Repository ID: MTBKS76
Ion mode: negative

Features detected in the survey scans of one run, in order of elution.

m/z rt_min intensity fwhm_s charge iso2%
248.033 11.91 1.6e3 20 - -
476.008 11.91 1.1e3 14 - -
603.152 11.91 9.9e2 11 - -
232.059 11.95 8.1e3 17 1 -
294.030 11.95 5.8e3 17 1 -
351.133 11.95 4.5e3 14 - -
406.024 11.95 3.7e3 14 - -
210.077 11.95 3.6e3 14 - -
994.404 11.95 3.4e3 20 1 -
413.104 11.95 2.7e3 14 - -
329.151 11.95 2.7e3 11 - -
419.121 11.95 2.6e3 14 - -
778.470 11.95 2.2e3 20 1 -
535.164 11.95 2.2e3 17 - -
316.021 11.95 1.8e3 17 - -
260.060 11.95 1.8e3 17 - -
474.011 11.95 1.6e3 17 - -
467.994 11.95 1.6e3 17 - -
1264.768 11.95 1.6e3 14 1 -
384.042 11.95 1.5e3 14 - -
481.091 11.95 1.4e3 11 - -
368.034 11.95 1.3e3 17 - -
310.002 11.95 1.1e3 11 - -
386.039 11.95 1.1e3 14 - -
530.110 12.00 7.3e3 12 1 -
552.092 12.00 1.8e3 12 - -
455.177 12.00 1.3e3 12 - -
595.190 12.00 1.1e3 12 - -
220.959 12.15 1.3e4 121 - -
218.104 12.25 1.9e3 15 - -
685.186 12.25 1.6e3 15 - -
370.911 12.35 1.1e3 262 - -
174.956 12.46 1.4e3 96 - -
448.068 12.51 1.1e3 15 - -
160.957 12.55 3.4e3 102 - -
246.135 12.74 1.6e3 23 - -
307.130 12.79 2.8e3 14 - -
727.197 12.79 1.9e3 12 1 -
361.112 12.84 4.7e3 14 1 -
339.130 12.84 3.7e3 14 - -
